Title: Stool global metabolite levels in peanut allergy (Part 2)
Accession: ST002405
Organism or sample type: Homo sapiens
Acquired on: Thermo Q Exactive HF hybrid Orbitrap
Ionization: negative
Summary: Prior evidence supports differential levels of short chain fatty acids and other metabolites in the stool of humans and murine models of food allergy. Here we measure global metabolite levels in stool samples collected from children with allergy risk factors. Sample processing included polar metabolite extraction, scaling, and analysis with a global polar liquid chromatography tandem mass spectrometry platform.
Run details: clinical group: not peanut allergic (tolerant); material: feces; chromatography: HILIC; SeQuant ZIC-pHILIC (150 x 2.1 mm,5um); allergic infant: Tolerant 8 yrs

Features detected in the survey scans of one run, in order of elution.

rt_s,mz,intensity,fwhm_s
228,147.0443,1.5e5,12
228,165.0930,1.4e5,11
228,220.1779,1.2e5,20
228,157.1225,1.2e5,8
228,237.0769,8.4e4,13
228,279.2327,7.9e4,37
228,122.0317,7.5e4,16
228,215.0918,6.3e4,10
228,379.1760,5.8e4,12
228,237.0875,5.6e4,9
228,159.0654,5.3e4,12
228,254.1029,5.2e4,14
228,133.9779,4.6e4,12
229,131.0974,3.2e5,14
229,101.0409,2.4e5,12
229,262.0714,1.0e5,29
229,85.0647,5.3e4,18
229,240.0876,4.6e4,18
230,173.0813,2.0e5,19
230,137.0600,1.4e5,10
230,209.0674,1.3e5,23
230,130.0865,1.1e5,18
230,171.1020,1.0e5,13
230,169.7704,9.9e4,9
230,133.0748,8.9e4,16
230,204.0695,8.7e4,12
230,250.1082,8.5e4,34
230,361.1291,7.6e4,61
230,233.0665,6.9e4,34
230,483.3323,5.9e4,21
230,114.9351,5.8e4,5
230,228.1431,5.8e4,12
230,205.0500,5.3e4,19
230,383.2069,5.2e4,9
230,91.0386,4.9e4,12
230,189.0837,4.6e4,10
232,131.0982,2.4e5,18
232,165.0174,1.2e5,14
232,128.0836,1.2e5,16
232,283.2638,1.0e5,25
232,119.0494,7.4e4,18
232,111.0191,7.4e4,31
232,235.0606,6.9e4,30
232,173.1007,6.4e4,19
232,335.0439,6.0e4,12
232,123.9012,5.7e4,18
232,294.1539,5.0e4,7
233,131.0430,3.1e5,26
233,165.0162,1.4e5,26
233,120.0675,6.4e4,18
234,147.0444,1.1e5,12
234,130.0866,1.1e5,26
234,136.0684,7.1e4,9
236,307.0722,8.3e4,42
236,159.1018,5.6e4,19
236,80.9641,4.5e4,12
237,144.9747,1.9e5,59
237,192.0658,8.0e4,20
237,92.0204,5.4e4,37
237,282.1822,5.2e4,26
239,201.0761,1.0e5,30
239,165.0942,8.4e4,16
239,417.1200,8.2e4,13
239,233.0928,8.0e4,32
239,248.0560,6.7e4,27
239,114.9352,4.8e4,15
240,133.0320,1.9e5,12
240,183.1023,8.4e4,26
240,273.0612,7.6e4,21
240,90.9704,5.0e4,18
240,281.1026,4.8e4,12
241,173.0447,1.0e5,19
241,172.9906,9.8e4,15
241,125.0238,6.6e4,16
241,160.0630,4.5e4,8
241,74.9896,4.5e4,24
241,143.0705,4.4e4,10
243,225.0399,7.6e4,25
243,92.0207,7.6e4,9
243,239.0919,5.4e4,24
243,93.0179,4.9e4,15
243,343.1030,4.8e4,35
243,87.0077,4.6e4,18
243,135.0155,4.4e4,10
244,106.0399,1.1e5,8
244,306.1344,7.0e4,40
244,247.1184,5.4e4,31
245,145.0499,1.3e5,21
245,189.0763,1.2e5,18
245,185.0924,7.2e4,19
245,192.0661,6.6e4,23
245,184.0974,5.9e4,15
245,211.0833,5.9e4,24
245,135.0732,5.2e4,27
245,517.3167,5.0e4,29
247,133.0321,2.7e5,30
247,93.0335,2.4e5,80
247,166.0537,2.0e5,20
247,143.1070,1.2e5,15
247,417.1188,8.5e4,34
247,229.1189,7.7e4,65
247,91.0387,7.5e4,20
247,253.0714,7.4e4,48
247,208.0975,5.9e4,59
248,100.9847,2.9e5,61
248,157.1227,1.4e5,76
248,458.0026,1.3e5,29
248,217.0711,8.5e4,40
248,98.0236,7.2e4,27
248,251.0226,5.6e4,20
248,194.0816,4.6e4,23
248,126.0010,4.6e4,32
249,109.0285,3.0e5,12
249,199.0606,1.6e5,45
249,151.0395,8.8e4,25
249,153.0315,8.4e4,18
249,100.8190,8.3e4,7
249,101.3013,7.5e4,29
249,96.9686,6.8e4,9
249,188.9859,5.4e4,10
250,399.0009,1.1e5,28
250,87.0442,1.0e5,10
250,116.0709,8.8e4,25
250,170.9749,8.8e4,14
250,403.1395,7.4e4,39
250,269.1026,4.9e4,19
250,275.0771,4.5e4,25
252,136.0477,2.6e5,34
252,210.0763,1.0e5,18
252,101.0232,7.5e4,22
252,135.0157,5.9e4,27
252,102.0443,5.5e4,23
252,396.0101,5.0e4,36
253,285.0550,1.2e5,41
253,150.0302,5.1e4,4
253,168.0295,4.6e4,21
254,115.0755,1.9e5,19
254,145.0501,1.1e5,11
254,459.9995,1.1e5,29
254,185.1175,6.5e4,18
254,584.0166,6.1e4,9
254,586.0135,5.6e4,16
254,96.9688,5.0e4,18
254,189.0768,4.9e4,12
254,166.0980,4.5e4,19
255,329.1027,2.6e5,26
255,166.0537,2.1e5,9
255,143.1070,1.3e5,18
255,179.0569,1.2e5,19
255,220.1784,1.0e5,58
255,194.0452,1.0e5,41
255,223.0611,7.9e4,20
255,171.1383,6.8e4,47
255,129.0604,6.7e4,16
255,132.0480,5.1e4,15
255,80.0106,4.8e4,33
257,180.0152,2.1e5,27
257,106.0401,1.6e5,11
257,251.0560,8.2e4,33
257,88.0393,7.2e4,45
257,171.0657,7.0e4,25
257,325.1402,6.0e4,59
257,398.0074,5.7e4,23
257,158.9242,5.4e4,9
257,228.0874,5.1e4,19
257,269.1143,4.8e4,21
257,154.9980,4.8e4,13
258,224.0923,2.6e5,69
258,227.1033,1.9e5,62
258,171.1020,1.1e5,20
258,153.0315,1.0e5,11
258,235.1175,8.6e4,10
258,267.0985,7.1e4,49
258,251.1119,6.3e4,6
258,167.0707,6.0e4,12
258,399.1081,5.4e4,29
258,91.0698,5.3e4,25
258,349.1289,5.0e4,24
258,230.1030,4.6e4,18
258,102.0551,4.6e4,17
258,96.9688,4.6e4,15
259,92.0576,1.3e5,20
259,100.8191,7.4e4,21
259,193.0868,7.2e4,6
259,116.0708,7.1e4,13
259,94.0285,6.0e4,27
259,199.0759,6.0e4,11
259,101.0495,5.6e4,21
259,102.0815,4.8e4,23
259,111.0190,4.7e4,9
260,194.0456,9.7e4,10
260,171.0658,7.3e4,10
260,98.0238,6.1e4,26
260,256.0822,5.7e4,23
260,159.1021,5.2e4,28
260,268.0825,5.0e4,9
261,94.0289,6.4e4,13
261,91.0385,6.3e4,9
261,201.0399,6.2e4,25
261,145.0502,6.0e4,13
